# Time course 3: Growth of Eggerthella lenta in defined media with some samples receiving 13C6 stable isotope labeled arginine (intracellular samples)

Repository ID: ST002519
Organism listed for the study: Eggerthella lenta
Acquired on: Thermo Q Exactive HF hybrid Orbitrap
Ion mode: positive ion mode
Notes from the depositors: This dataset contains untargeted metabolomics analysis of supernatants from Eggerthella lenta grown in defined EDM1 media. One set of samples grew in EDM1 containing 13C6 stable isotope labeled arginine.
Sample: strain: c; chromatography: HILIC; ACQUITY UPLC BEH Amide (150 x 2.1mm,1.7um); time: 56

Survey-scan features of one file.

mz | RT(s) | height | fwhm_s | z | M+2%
196.1802 | 396 | 1.7e5 | 10 | - | -
206.0853 | 396 | 1.3e5 | 10 | - | -
163.1287 | 396 | 1.2e5 | 3 | - | -
215.1047 | 396 | 9.8e4 | 12 | - | -
74.1080 | 396 | 7.8e4 | 11 | - | -
198.1954 | 396 | 6.3e4 | 8 | - | -
160.1331 | 396 | 5.0e4 | 6 | - | -
196.9101 | 396 | 4.1e4 | 9 | - | -
228.2324 | 396 | 3.9e4 | 17 | - | -
101.1074 | 397 | 2.4e5 | 2 | - | -
214.0355 | 397 | 1.7e5 | 5 | - | -
105.0448 | 397 | 1.6e5 | 55 | - | -
196.1782 | 397 | 1.3e5 | 5 | - | -
215.1027 | 397 | 7.6e4 | 5 | - | -
196.2212 | 397 | 6.2e4 | 14 | - | -
74.0923 | 397 | 4.7e4 | 4 | - | -
60.0446 | 397 | 2.4e5 | 10 | - | -
717.0632 | 397 | 4.5e4 | 5 | - | -
166.1075 | 397 | 4.1e4 | 11 | - | -
713.0681 | 398 | 1.2e5 | 5 | - | -
711.0709 | 398 | 1.1e5 | 5 | - | -
715.0648 | 398 | 9.5e4 | 5 | - | -
338.0507 | 398 | 4.3e4 | 3 | - | -
167.1291 | 398 | 4.0e4 | 19 | - | -
360.2016 | 399 | 1.7e5 | 3 | - | -
226.2039 | 399 | 6.8e4 | 3 | - | -
709.0746 | 399 | 4.1e4 | 5 | - | -
198.1957 | 399 | 6.3e4 | 9 | - | -
196.1838 | 399 | 6.1e4 | 15 | - | -
84.9112 | 400 | 2.1e5 | 2 | - | -
216.0808 | 400 | 9.8e4 | 7 | - | -
159.0266 | 401 | 5.1e4 | 18 | - | -
78.0422 | 401 | 4.4e4 | 4 | - | -
324.7805 | 401 | 4.2e4 | 4 | - | -
219.0481 | 401 | 4.8e4 | 30 | - | -
196.2177 | 401 | 4.1e4 | 4 | - | -
118.0699 | 401 | 4.1e4 | 5 | - | -
210.1124 | 402 | 1.3e5 | 4 | - | -
86.9087 | 402 | 9.5e4 | 5 | - | -
214.0568 | 402 | 9.5e4 | 15 | - | -
214.1274 | 402 | 9.3e4 | 4 | - | -
170.1289 | 402 | 7.9e4 | 21 | - | -
196.1560 | 402 | 7.4e4 | 6 | - | -
312.8032 | 402 | 4.0e4 | 5 | - | -
70.0652 | 403 | 4.0e5 | 21 | - | -
316.1755 | 404 | 1.0e5 | 3 | - | -
191.0848 | 404 | 3.8e4 | 3 | - | -
150.1252 | 404 | 2.1e5 | 3 | - | -
126.1026 | 404 | 1.1e5 | 14 | - | -
145.1085 | 404 | 5.7e4 | 6 | - | -
131.9298 | 405 | 1.1e5 | 4 | - | -
308.8581 | 405 | 4.4e4 | 2 | - | -
73.0761 | 406 | 2.9e5 | 15 | - | -
172.9565 | 406 | 2.2e5 | 5 | - | -
214.1189 | 406 | 1.3e5 | 13 | - | -
215.1049 | 406 | 9.7e4 | 11 | - | -
174.9531 | 406 | 7.9e4 | 3 | - | -
103.9556 | 406 | 5.8e4 | 9 | - | -
198.1959 | 406 | 5.5e4 | 7 | - | -
437.1794 | 406 | 4.2e4 | 46 | - | -
213.9676 | 406 | 4.0e4 | 20 | - | -
85.0761 | 406 | 2.1e5 | 35 | - | -
184.1813 | 406 | 7.2e4 | 11 | - | -
214.0602 | 406 | 7.0e4 | 4 | - | -
149.0921 | 407 | 7.1e4 | 2 | - | -
130.0652 | 407 | 6.4e4 | 2 | - | -
140.9958 | 407 | 5.0e4 | 6 | - | -
132.0810 | 407 | 4.2e4 | 3 | - | -
226.1922 | 407 | 4.1e4 | 11 | - | -
92.0369 | 407 | 2.2e5 | 26 | - | -
265.1118 | 407 | 2.0e5 | 4 | - | -
254.1610 | 407 | 1.1e5 | 2 | - | -
159.0917 | 407 | 9.2e4 | 3 | - | -
146.0601 | 407 | 8.7e4 | 3 | - | -
171.1128 | 407 | 6.2e4 | 6 | - | -
231.1301 | 407 | 5.7e4 | 4 | - | -
144.0810 | 407 | 4.8e4 | 4 | - | -
112.8958 | 408 | 2.7e5 | 3 | - | -
114.8929 | 408 | 7.1e4 | 3 | - | -
60.0576 | 408 | 4.5e4 | 6 | - | -
117.1387 | 409 | 1.5e5 | 45 | - | -
327.9580 | 409 | 3.9e4 | 2 | - | -
77.0389 | 409 | 5.8e5 | 4 | 1 | -
131.0492 | 409 | 2.5e5 | 4 | 1 | -
149.0598 | 409 | 2.0e5 | 3 | - | -
325.9595 | 409 | 1.9e5 | 3 | - | -
107.0492 | 409 | 1.4e5 | 4 | - | -
409.9208 | 409 | 1.4e5 | 3 | - | -
167.0833 | 409 | 1.2e5 | 3 | - | -
214.1155 | 409 | 9.9e4 | 6 | - | -
91.0543 | 409 | 9.7e4 | 4 | - | -
380.2181 | 410 | 2.0e5 | 4 | - | -
156.0423 | 410 | 7.8e4 | 7 | - | -
74.0925 | 410 | 6.4e4 | 4 | - | -
247.0579 | 411 | 1.2e5 | 4 | - | -
234.1257 | 412 | 5.3e5 | 6 | 1 | 8
458.7703 | 412 | 3.0e5 | 7 | - | -
236.1407 | 412 | 1.6e5 | 6 | - | -
201.0886 | 412 | 8.5e4 | 7 | - | -
628.6912 | 412 | 6.6e4 | 6 | - | -
376.8070 | 412 | 6.5e4 | 8 | - | -
63.0104 | 412 | 6.4e4 | 6 | - | -
63.0114 | 412 | 4.6e4 | 6 | - | -
294.8434 | 412 | 4.1e4 | 7 | - | -
542.7317 | 412 | 2.2e5 | 7 | - | -
374.8087 | 412 | 2.0e5 | 9 | - | -
626.6931 | 412 | 1.4e5 | 6 | - | -
460.7683 | 412 | 1.3e5 | 8 | - | -
79.9898 | 412 | 1.1e5 | 6 | - | -
710.6543 | 412 | 9.1e4 | 6 | - | -
712.6526 | 412 | 7.4e4 | 5 | - | -
794.6155 | 412 | 7.0e4 | 5 | 1 | 79
126.9209 | 412 | 5.0e4 | 5 | - | -
233.0791 | 412 | 4.0e4 | 3 | - | -
214.0290 | 413 | 1.3e5 | 3 | - | -
544.7303 | 414 | 1.3e5 | 8 | - | -
77.0389 | 414 | 5.7e5 | 8 | - | -
198.1768 | 414 | 1.6e5 | 28 | - | -
74.0997 | 414 | 1.0e5 | 4 | - | -
74.0854 | 414 | 6.4e4 | 6 | - | -
197.0685 | 414 | 4.4e4 | 7 | - | -
102.1278 | 415 | 3.4e5 | 38 | - | -
214.1480 | 415 | 3.0e5 | 17 | 1 | -
214.9774 | 415 | 7.3e4 | 3 | - | -
213.2073 | 415 | 7.3e4 | 4 | - | -
352.8165 | 415 | 4.4e4 | 8 | - | -
74.0945 | 416 | 2.0e5 | 7 | - | -
266.1517 | 416 | 5.4e4 | 12 | - | -
448.7416 | 416 | 4.1e4 | 5 | - | -
214.1088 | 416 | 3.3e5 | 3 | - | -
291.9752 | 416 | 1.5e5 | 3 | - | -
280.8186 | 416 | 1.2e5 | 6 | - | -
119.0856 | 416 | 5.9e4 | 8 | - | -
375.9366 | 416 | 4.9e4 | 3 | - | -
69.0700 | 416 | 4.9e4 | 5 | - | -
345.1844 | 417 | 2.6e5 | 4 | 1 | -
112.8958 | 417 | 2.6e5 | 10 | - | -
214.0310 | 417 | 2.6e5 | 20 | - | -
439.0328 | 417 | 6.9e4 | 4 | - | -
173.1284 | 417 | 6.4e4 | 6 | - | -
543.8588 | 417 | 6.1e4 | 2 | - | -
88.0758 | 417 | 4.8e5 | 5 | - | -
214.9724 | 417 | 1.5e5 | 11 | - | -
131.6762 | 417 | 1.2e5 | 4 | - | -
132.5298 | 417 | 1.2e5 | 4 | - | -
282.8160 | 417 | 7.2e4 | 4 | - | -
131.6739 | 417 | 4.8e4 | 3 | - | -
60.0446 | 418 | 2.2e5 | 5 | - | -
269.9829 | 418 | 1.3e5 | 8 | - | -
232.0273 | 418 | 1.2e5 | 6 | - | -
437.9056 | 418 | 5.7e4 | 6 | - | -
214.1322 | 418 | 4.1e4 | 6 | - | -
159.0267 | 418 | 4.1e4 | 41 | - | -
114.8929 | 419 | 9.7e4 | 9 | - | -
125.0710 | 419 | 7.0e4 | 17 | - | -
212.8525 | 419 | 5.0e4 | 9 | - | -
274.8738 | 419 | 4.6e4 | 6 | - | -
353.9441 | 419 | 4.5e4 | 6 | - | -
150.0584 | 419 | 1.4e5 | 35 | - | -
176.0916 | 419 | 5.8e4 | 3 | - | -
200.1642 | 419 | 5.6e4 | 17 | - | -
72.0809 | 420 | 6.7e5 | 4 | - | -
115.0867 | 420 | 6.6e5 | 13 | - | -
196.1205 | 420 | 4.6e4 | 8 | - | -
77.0389 | 420 | 5.2e5 | 2 | 1 | -
214.1122 | 420 | 1.7e5 | 5 | - | -
196.1802 | 422 | 1.2e5 | 35 | - | -
227.2120 | 422 | 1.1e5 | 3 | - | -
214.1260 | 422 | 7.3e4 | 6 | - | -
198.1960 | 422 | 4.9e4 | 4 | - | -
70.0652 | 422 | 3.5e5 | 3 | - | -
214.1087 | 422 | 3.3e5 | 3 | - | -
214.0671 | 422 | 2.3e5 | 3 | - | -
60.0446 | 422 | 1.8e5 | 6 | - | -
60.0558 | 422 | 9.9e4 | 10 | - | -
174.8958 | 422 | 5.5e4 | 7 | - | -
352.8165 | 422 | 4.9e4 | 6 | - | -
219.0481 | 422 | 4.3e4 | 4 | - | -
194.8551 | 422 | 4.0e4 | 7 | - | -
158.0348 | 422 | 3.9e4 | 7 | - | -
100.1121 | 423 | 2.1e5 | 46 | - | -
215.1051 | 423 | 8.9e4 | 14 | - | -
268.8546 | 423 | 8.0e4 | 6 | - | -
139.9149 | 423 | 7.6e4 | 8 | - | -
213.2068 | 423 | 6.5e4 | 8 | - | -
214.9778 | 423 | 6.5e4 | 8 | - | -
231.1301 | 423 | 5.7e4 | 6 | - | -
119.0854 | 423 | 4.9e4 | 10 | - | -
214.1466 | 424 | 2.5e5 | 6 | - | -
73.0761 | 424 | 1.6e5 | 11 | - | -
182.1652 | 424 | 7.2e4 | 8 | - | -
229.1552 | 425 | 5.2e4 | 5 | - | -
60.0446 | 426 | 1.6e5 | 5 | - | -
207.1418 | 427 | 2.5e5 | 4 | - | -
113.1074 | 427 | 2.1e5 | 17 | - | -
204.1234 | 427 | 1.1e5 | 3 | - | -
232.0270 | 427 | 3.0e5 | 5 | - | -
269.9829 | 427 | 1.5e5 | 5 | - | -
214.1503 | 427 | 1.3e5 | 6 | - | -
138.1220 | 427 | 9.4e4 | 3 | - | -
